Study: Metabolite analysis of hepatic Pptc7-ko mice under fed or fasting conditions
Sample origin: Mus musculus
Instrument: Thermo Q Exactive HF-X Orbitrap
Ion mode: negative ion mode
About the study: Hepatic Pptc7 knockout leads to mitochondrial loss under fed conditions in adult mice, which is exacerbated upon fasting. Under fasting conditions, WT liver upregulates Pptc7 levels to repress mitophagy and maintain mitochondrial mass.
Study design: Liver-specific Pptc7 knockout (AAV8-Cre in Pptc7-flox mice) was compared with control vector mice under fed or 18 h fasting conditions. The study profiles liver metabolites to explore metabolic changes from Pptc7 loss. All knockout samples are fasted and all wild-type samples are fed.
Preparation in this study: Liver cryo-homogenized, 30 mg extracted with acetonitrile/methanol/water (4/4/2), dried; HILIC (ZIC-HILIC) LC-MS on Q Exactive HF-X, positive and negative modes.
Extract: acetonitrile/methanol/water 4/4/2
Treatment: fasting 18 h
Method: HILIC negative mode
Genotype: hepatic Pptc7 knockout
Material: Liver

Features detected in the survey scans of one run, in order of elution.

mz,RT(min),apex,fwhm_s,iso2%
521.4975,11.21,6.6e5,3,-
485.9884,11.22,3.5e6,4,-
246.0616,11.22,2.9e6,3,-
165.0396,11.22,2.4e6,11,-
452.0861,11.22,1.7e6,3,-
129.0183,11.22,1.5e6,7,-
467.9767,11.22,1.3e6,3,-
337.0553,11.22,1.2e6,3,-
276.9783,11.22,1.0e6,4,-
228.0508,11.22,9.5e5,3,-
659.9538,11.22,7.2e5,3,-
235.0455,11.22,6.0e5,4,-
195.9051,11.23,4.7e6,8,-
135.0288,11.23,3.7e6,12,-
187.1080,11.23,3.0e6,4,-
272.8829,11.23,2.8e6,7,-
370.8682,11.23,2.1e6,7,-
209.0297,11.23,2.0e6,11,-
192.9107,11.23,1.4e6,8,-
293.8906,11.23,1.3e6,6,-
342.9654,11.23,1.1e6,6,-
199.0007,11.23,1.1e6,3,-
312.8552,11.23,9.5e5,4,-
442.4850,11.23,9.2e5,3,-
350.0574,11.23,8.9e5,5,-
294.8876,11.23,8.1e5,7,-
437.0062,11.23,6.5e5,3,-
308.0809,11.23,6.1e5,4,-
135.9440,11.23,6.0e5,10,-
425.4523,11.23,6.0e5,4,-
309.8553,11.23,5.9e5,4,-
147.0289,11.24,2.8e6,8,-
364.5077,11.24,1.2e6,4,-
407.0059,11.24,1.1e6,5,-
173.0922,11.24,5.9e5,4,-
425.0170,11.25,5.9e6,3,-
205.0347,11.25,5.3e6,7,-
326.0211,11.25,2.1e6,3,-
236.0230,11.25,9.3e5,5,-
336.5104,11.25,7.2e5,3,-
220.1184,11.26,4.9e6,5,-
523.1678,11.26,2.4e6,3,-
652.0462,11.26,2.2e6,3,-
519.0532,11.26,1.6e6,3,-
170.9668,11.26,1.6e6,4,-
495.0423,11.26,1.5e6,6,-
261.0012,11.26,1.4e6,6,-
196.8942,11.26,1.1e6,5,-
260.0883,11.26,1.0e6,6,-
355.5025,11.26,9.6e5,4,-
555.0084,11.26,8.4e5,5,-
114.9351,11.26,7.6e5,11,-
620.0171,11.26,7.5e5,4,-
363.0327,11.26,6.4e5,4,-
146.0813,11.27,2.4e6,5,-
332.1114,11.27,1.1e6,4,-
170.4585,11.27,7.7e5,4,-
234.0013,11.27,7.0e5,4,-
305.0275,11.28,1.7e6,4,-
268.9737,11.28,1.6e6,4,-
486.8986,11.28,7.9e5,3,-
241.0019,11.29,5.2e6,7,-
253.0091,11.29,3.9e6,4,-
462.9532,11.29,3.3e6,3,-
365.0013,11.29,3.2e6,3,-
213.9606,11.29,2.9e6,4,-
152.9948,11.29,2.4e6,4,-
480.9638,11.29,2.3e6,4,-
271.9312,11.29,2.3e6,4,-
420.9970,11.29,2.1e6,4,-
540.9307,11.29,1.9e6,3,-
538.9795,11.29,1.7e6,3,-
408.9214,11.29,1.7e6,3,-
349.9088,11.29,1.6e6,5,-
504.9092,11.29,1.6e6,3,-
341.0038,11.29,1.2e6,3,-
250.9724,11.29,1.2e6,3,-
400.9708,11.29,1.2e6,3,-
522.9195,11.29,9.1e5,3,-
248.7278,11.29,9.0e5,5,-
171.5550,11.29,7.5e5,4,-
346.9139,11.29,7.0e5,4,-
515.0334,11.29,6.7e5,2,-
442.9788,11.29,6.1e5,3,-
168.9899,11.30,5.6e6,4,-
250.9874,11.30,4.2e6,5,-
246.9676,11.30,4.1e6,4,-
744.0838,11.30,2.4e6,3,-
334.9463,11.30,2.2e6,4,-
290.9397,11.30,2.2e6,6,-
274.9800,11.30,1.6e6,4,-
610.1126,11.30,1.2e6,5,-
430.9344,11.30,1.2e6,4,-
308.9498,11.30,1.0e6,6,-
410.5265,11.30,1.0e6,3,-
401.5210,11.30,1.0e6,3,-
352.9572,11.30,9.0e5,4,-
472.0617,11.30,6.5e5,2,-
333.9501,11.30,6.0e5,4,-
404.9380,11.31,5.3e6,6,13
